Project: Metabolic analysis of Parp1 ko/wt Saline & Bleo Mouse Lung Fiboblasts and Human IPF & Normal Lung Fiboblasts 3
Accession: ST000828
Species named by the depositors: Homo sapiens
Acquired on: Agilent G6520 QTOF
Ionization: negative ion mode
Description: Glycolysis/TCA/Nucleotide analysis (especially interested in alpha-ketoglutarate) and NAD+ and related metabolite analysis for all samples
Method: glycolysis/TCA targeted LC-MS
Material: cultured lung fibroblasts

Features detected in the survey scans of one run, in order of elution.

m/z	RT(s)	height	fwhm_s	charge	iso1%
227.203	127	1.2e3	7	-	-
1031.020	127	1.0e3	16	-	-
653.527	128	5.2e2	8	-	-
248.042	129	5.6e2	14	-	-
142.019	130	6.0e2	26	-	-
703.547	131	1.1e3	34	-	-
253.217	131	8.2e2	12	-	-
211.063	131	6.1e2	9	-	-
92.927	131	5.2e2	23	-	-
181.005	131	5.2e2	15	-	-
653.537	132	7.2e2	6	-	-
227.025	132	6.1e2	5	-	-
227.199	133	9.9e2	6	-	-
340.991	133	5.5e2	19	-	-
725.140	133	5.1e2	17	-	-
118.968	134	7.0e2	17	-	-
179.055	135	5.8e2	7	-	-
269.249	135	5.3e2	10	-	-
192.956	136	5.3e2	25	-	-
301.037	137	8.7e2	11	-	-
345.010	137	5.5e2	16	-	-
253.077	138	5.5e2	10	-	-
305.020	139	8.7e2	7	-	-
447.060	139	5.7e2	13	-	-
1006.973	139	5.7e2	21	-	-
556.332	140	6.7e2	10	-	-
437.284	140	6.5e2	13	-	-
1005.018	140	5.5e2	8	-	-
116.073	140	5.2e2	36	-	-
574.111	141	9.6e2	19	-	-
498.090	141	6.7e2	10	-	-
357.014	141	6.6e2	16	-	-
240.200	141	5.7e2	12	-	-
359.056	141	5.6e2	16	-	-
151.047	142	8.5e2	7	-	-
221.050	142	6.2e2	8	-	-
227.023	142	5.3e2	15	-	-
575.107	143	6.6e2	20	-	-
176.990	144	9.8e2	8	-	-
199.076	144	9.7e2	25	-	-
122.031	144	5.6e2	15	-	-
242.177	145	7.6e2	13	-	-
650.132	145	5.2e2	10	-	-
305.245	146	1.1e3	5	-	-
840.005	146	1.0e3	16	-	-
593.976	146	1.0e3	10	-	-
481.962	146	8.0e2	13	-	-
935.971	146	7.5e2	11	-	-
201.039	146	6.4e2	17	-	-
1092.142	146	5.9e2	28	-	-
952.024	146	5.7e2	25	-	-
897.017	147	1.2e3	37	-	-
372.064	147	9.0e2	11	-	-
187.096	147	5.7e2	36	-	-
152.932	148	1.2e3	24	-	-
757.978	148	1.2e3	15	-	-
199.080	148	7.2e2	13	-	-
1006.979	148	6.9e2	53	-	-
199.168	148	6.7e2	30	-	-
1036.065	150	6.7e2	35	-	-
568.370	150	5.2e2	12	-	-
1008.003	151	1.3e3	170	-	-
357.930	151	1.2e3	29	-	-
814.552	151	6.8e2	10	-	-
122.038	151	6.6e2	5	-	-
962.997	151	6.0e2	21	-	-
508.340	152	1.1e3	13	-	-
884.006	152	9.6e2	23	-	-
540.350	152	9.1e2	11	-	-
759.564	152	8.6e2	10	-	-
804.581	152	8.2e2	8	1	55
866.591	152	8.1e2	12	1	61
828.989	152	7.1e2	29	-	-
279.234	152	6.7e2	8	-	-
797.547	152	6.4e2	10	-	-
735.523	152	6.0e2	16	-	-
822.582	152	5.7e2	17	-	-
211.070	152	5.6e2	23	-	-
942.003	152	5.6e2	23	-	-
869.653	153	1.2e3	12	1	62
303.232	153	1.0e3	21	-	-
409.231	153	9.1e2	9	-	-
526.315	153	9.1e2	12	-	-
843.604	153	9.0e2	10	-	-
802.579	153	8.5e2	8	-	-
718.535	153	8.0e2	15	-	-
687.543	153	8.0e2	12	-	-
626.345	153	6.6e2	10	-	-
797.562	153	6.3e2	10	-	-
824.578	153	5.7e2	6	-	-
365.139	153	5.6e2	14	-	-
744.540	154	1.2e3	11	-	-
760.525	154	1.0e3	11	-	-
804.590	154	9.0e2	10	1	50
469.943	154	7.4e2	27	-	-
154.058	154	6.6e2	14	-	-
1017.227	154	6.0e2	9	-	-
183.004	155	1.1e3	22	-	-
553.335	155	8.7e2	10	-	-
798.547	155	7.5e2	9	-	-
924.046	155	5.6e2	30	-	-
174.990	156	8.5e2	30	-	-
295.073	156	7.2e2	16	-	-
786.514	156	6.3e2	9	1	57
296.080	157	7.6e2	11	-	-
305.245	158	8.2e2	15	-	-
158.080	158	6.9e2	25	-	-
92.928	158	6.4e2	49	-	-
712.489	158	5.3e2	15	-	-
134.045	159	1.1e3	11	-	-
116.928	159	1.0e3	66	-	-
603.959	159	1.0e3	30	-	-
672.494	159	5.9e2	19	-	-
226.027	159	5.5e2	8	-	-
142.018	159	5.5e2	11	-	-
688.495	160	1.1e3	35	1	55
356.103	160	7.8e2	9	-	-
322.963	160	6.0e2	17	-	-
340.988	161	6.4e2	8	-	-
239.196	161	5.9e2	15	-	-
135.046	162	7.6e2	17	-	-
209.069	164	6.7e2	18	-	-
332.059	164	6.0e2	14	-	-
115.040	165	5.6e2	8	-	-
199.172	166	7.4e2	15	-	-
242.177	166	7.3e2	27	-	-
968.990	166	6.9e2	10	-	-
796.544	166	6.3e2	8	-	-
703.531	166	5.6e2	9	-	-
174.991	167	9.8e2	32	-	-
395.149	167	7.8e2	14	-	-
744.547	167	7.2e2	20	-	-
741.517	168	6.6e2	28	-	-
327.081	168	6.3e2	9	-	-
574.112	168	5.7e2	7	-	-
532.298	169	1.1e3	19	-	-
116.074	169	6.5e2	24	-	-
118.969	170	5.1e2	16	-	-
816.560	171	8.7e2	9	-	-
499.084	171	6.1e2	12	-	-
727.540	172	9.8e2	8	-	-
151.051	172	8.1e2	9	-	-
305.245	172	6.2e2	11	-	-
1036.066	172	6.1e2	16	-	-
682.587	172	5.5e2	14	-	-
192.957	172	5.1e2	18	-	-
248.048	172	5.1e2	7	-	-
777.555	173	9.1e2	23	-	-
176.991	174	9.9e2	12	-	-
225.075	176	8.0e2	5	-	-
388.824	176	7.0e2	14	-	-
870.545	176	5.6e2	17	-	-
347.009	177	1.2e3	6	-	-
840.007	177	8.3e2	23	-	-
425.158	177	7.8e2	15	-	-
481.965	177	7.6e2	40	-	-
311.166	177	6.9e2	30	-	-
882.999	177	5.3e2	17	-	-
968.998	178	7.2e2	60	-	-
735.509	178	6.5e2	19	-	-
176.047	179	1.2e3	7	-	-
1062.023	179	8.2e2	24	-	-
828.982	179	7.2e2	21	-	-
340.992	179	6.0e2	14	-	-
1010.019	179	5.7e2	38	-	-
737.520	180	1.1e3	9	-	-
761.567	180	7.5e2	16	-	-
816.543	180	7.3e2	14	-	-
479.217	180	7.2e2	28	-	-
698.503	180	5.5e2	11	-	-
733.502	180	5.3e2	9	-	-
390.819	180	5.1e2	19	-	-
166.043	181	1.0e3	15	-	-
709.484	181	1.0e3	12	1	57
728.543	181	9.7e2	28	-	-
753.543	181	9.2e2	25	-	-
845.535	181	7.9e2	12	-	-
735.501	181	6.2e2	7	-	-
671.465	182	8.6e2	18	-	-
711.492	182	5.4e2	11	-	-
729.542	183	9.0e2	20	-	-
355.095	183	6.4e2	14	-	-
672.476	183	5.3e2	13	-	-
661.479	184	1.1e3	17	1	46
685.484	184	1.1e3	18	-	-
815.483	184	7.4e2	16	-	-
181.006	184	7.1e2	14	-	-
645.455	184	5.4e2	8	-	-
633.446	185	7.2e2	9	-	-
152.933	185	7.0e2	26	-	-
676.493	185	6.8e2	15	-	-
211.066	185	5.5e2	31	-	-
649.125	185	5.3e2	7	-	-
687.496	186	1.3e3	20	-	-
780.027	186	1.1e3	62	-	-
602.446	186	9.2e2	15	1	60
763.527	186	6.9e2	18	-	-
984.983	186	5.4e2	11	-	-
778.559	186	5.2e2	6	-	-
229.084	187	1.1e3	13	-	-
111.019	187	9.5e2	13	-	-
473.281	187	7.7e2	11	-	-
686.481	187	5.4e2	13	-	-
647.462	188	6.2e2	22	-	-
588.455	189	1.3e3	9	-	-
560.433	189	6.3e2	14	-	-
135.044	189	6.1e2	26	-	-
618.475	190	1.3e3	16	1	42
528.305	191	9.0e2	14	1	46
183.004	191	7.9e2	35	-	-
231.042	191	7.8e2	16	-	-
527.295	191	5.4e2	9	-	-
463.290	192	9.6e2	9	-	-
593.976	192	8.5e2	31	-	-
177.039	192	7.9e2	43	-	-
271.084	192	6.8e2	23	-	-
225.075	192	6.3e2	11	-	-
962.996	192	6.2e2	20	-	-
387.013	192	6.1e2	17	-	-
575.452	193	9.6e2	15	-	-
935.962	193	9.0e2	10	-	-
154.944	193	8.2e2	7	-	-
303.232	193	7.9e2	16	-	-
199.170	193	6.9e2	32	-	-
262.064	193	6.7e2	19	-	-
259.095	193	6.5e2	16	-	-
526.291	194	9.9e2	17	-	-
327.110	194	6.8e2	6	-	-
606.459	194	5.1e2	4	-	-
590.445	195	1.2e3	14	-	-
726.537	195	8.4e2	8	-	-
266.088	196	1.3e3	15	-	-
176.988	196	1.2e3	36	-	-
201.036	196	7.0e2	33	-	-
345.009	196	6.9e2	33	-	-
123.046	196	5.8e2	12	-	-
304.061	197	1.1e3	17	-	-
315.074	197	8.1e2	20	-	-
340.991	197	7.6e2	24	-	-
304.064	198	1.2e3	10	-	-
438.294	198	9.9e2	18	-	-
761.552	198	6.6e2	24	-	-
303.066	198	5.9e2	9	-	-
307.193	198	5.9e2	11	-	-
737.526	198	5.8e2	4	-	-
248.041	198	5.5e2	7	-	-
314.078	199	1.3e3	22	-	-
236.174	199	5.7e2	5	-	-
477.285	200	6.5e2	7	-	-
476.275	201	9.0e2	14	-	-
199.167	201	6.7e2	46	-	-
130.085	201	5.4e2	10	-	-
192.956	201	5.2e2	10	-	-
357.928	203	1.2e3	29	-	-
121.036	203	1.1e3	4	-	-
305.248	203	1.0e3	28	-	-
149.009	203	9.5e2	26	-	-
242.173	203	8.2e2	29	-	-
1034.991	203	8.0e2	54	-	-
429.008	203	7.9e2	10	-	-
197.058	203	7.5e2	9	-	-
387.016	203	7.4e2	5	-	-
727.538	203	6.7e2	18	-	-
303.234	203	6.4e2	9	-	-
962.994	203	5.8e2	36	-	-
909.980	203	5.5e2	8	-	-
1006.988	203	5.5e2	11	-	-
984.988	203	5.3e2	17	-	-
250.144	205	1.1e3	11	-	-
199.038	205	5.2e2	10	-	-
469.942	206	7.3e2	67	-	-
279.233	206	7.3e2	15	-	-
181.002	206	5.6e2	8	-	-
707.485	206	5.4e2	31	-	-
733.500	207	1.2e3	18	1	51
450.260	207	6.8e2	13	-	-
718.476	208	8.5e2	19	-	-
795.169	208	5.8e2	23	-	-
266.148	208	5.1e2	10	-	-
691.451	209	7.4e2	17	-	-
426.972	209	7.3e2	9	-	-
1005.012	209	6.4e2	10	-	-
209.067	209	6.1e2	6	-	-
163.060	210	6.5e2	17	-	-
645.127	210	6.3e2	19	-	-
794.174	210	6.1e2	9	-	-
721.736	210	5.9e2	7	-	-
720.147	210	5.3e2	24	-	-
298.999	211	9.8e2	9	-	-
150.933	211	7.3e2	4	-	-
380.986	211	6.3e2	18	-	-
269.245	213	8.4e2	43	-	-
1036.069	213	5.2e2	20	-	-
700.520	214	6.5e2	38	-	-
211.062	214	6.3e2	8	-	-
792.563	216	1.1e3	41	-	-
790.557	216	8.2e2	38	1	55
286.102	216	7.1e2	65	-	-
303.229	217	8.1e2	14	-	-
733.509	217	7.8e2	11	-	-
225.079	217	7.1e2	54	-	-
426.980	217	6.0e2	10	-	-
1006.980	217	5.5e2	16	-	-
764.543	218	6.2e2	7	-	-
935.960	218	6.0e2	8	-	-
757.975	218	5.9e2	15	-	-
960.987	218	5.9e2	10	-	-
729.993	218	5.4e2	9	-	-
347.007	219	9.1e2	30	-	-
791.546	219	5.2e2	9	-	-
269.248	220	7.9e2	15	-	-
152.930	220	6.5e2	20	-	-
345.011	220	6.1e2	9	-	-
339.325	221	1.3e3	14	-	-
390.264	221	9.2e2	10	-	-
727.542	221	6.1e2	12	-	-
799.535	221	5.2e2	8	-	-
151.055	222	1.2e3	13	-	-
363.325	222	9.7e2	13	-	-
436.279	222	8.3e2	24	-	-
248.041	222	8.0e2	10	-	-
340.995	222	6.1e2	30	-	-
724.521	223	7.6e2	12	-	-
134.072	224	1.0e3	19	-	-
286.104	224	5.6e2	10	-	-
249.976	224	5.2e2	22	-	-
130.086	225	8.8e2	19	-	-
275.168	225	7.8e2	12	-	-
768.525	226	1.1e3	31	-	-
280.045	226	1.1e3	12	-	-
150.933	226	1.0e3	25	-	-
764.536	226	6.6e2	20	-	-
258.067	227	9.2e2	10	-	-
479.222	227	6.5e2	18	-	-
274.051	227	5.5e2	12	-	-
726.536	227	5.5e2	26	-	-
335.296	228	9.5e2	15	-	-
367.359	228	5.2e2	11	-	-
151.058	229	1.1e3	10	-	-
269.242	229	8.1e2	13	-	-
737.528	229	6.7e2	26	-	-
187.096	229	5.2e2	23	-	-
256.057	230	1.3e3	14	-	-
362.239	230	1.1e3	13	-	-
263.054	230	9.5e2	12	-	-
386.243	231	5.8e2	10	-	-
762.529	231	5.2e2	27	-	-
177.040	232	8.4e2	48	-	-
135.893	233	9.6e2	29	-	-
356.264	233	7.6e2	10	-	-
819.530	233	7.4e2	19	-	-
725.531	233	6.0e2	31	-	-
271.085	234	8.7e2	37	-	-
248.044	235	1.2e3	14	-	-
726.541	235	5.3e2	12	-	-
299.003	236	1.1e3	26	-	-
721.327	236	9.3e2	26	-	-
299.257	236	8.0e2	12	-	-
340.987	236	6.3e2	13	-	-
183.006	237	1.2e3	55	-	-
1176.230	237	9.0e2	5	-	-
345.009	237	8.1e2	16	-	-
994.027	237	8.1e2	79	-	-
387.019	237	6.8e2	12	-	-
92.927	237	5.1e2	70	-	-
305.017	238	1.2e3	38	-	-
969.009	238	7.1e2	10	-	-
387.010	238	6.9e2	14	-	-
280.980	238	6.4e2	14	-	-
181.006	238	5.8e2	21	-	-
312.294	238	5.4e2	10	-	-
171.101	239	1.1e3	90	-	-
751.533	239	5.6e2	9	-	-
722.326	239	5.1e2	11	-	-
364.212	240	1.2e3	13	-	-
263.051	240	9.0e2	21	-	-
358.242	240	7.9e2	7	-	-
321.236	241	7.1e2	22	-	-
606.997	241	5.1e2	75	-	-
150.935	242	7.4e2	6	-	-
342.232	242	6.4e2	10	-	-
152.931	243	7.5e2	66	-	-
171.057	243	7.2e2	21	-	-
1036.065	243	5.4e2	26	-	-
297.275	245	1.2e3	10	-	-
999.018	245	1.2e3	7	-	-
481.963	245	9.4e2	37	-	-
150.933	245	8.8e2	29	-	-
248.043	245	8.1e2	9	-	-
840.005	245	7.1e2	58	-	-
952.021	245	6.8e2	21	-	-
858.978	245	6.8e2	20	-	-
1005.012	245	6.4e2	33	-	-
1010.020	245	6.1e2	47	-	-
262.063	245	6.0e2	29	-	-
380.985	245	5.8e2	9	-	-
984.988	245	5.4e2	12	-	-
314.075	245	5.3e2	18	-	-
503.963	245	5.3e2	9	-	-
912.569	246	8.4e2	41	-	-
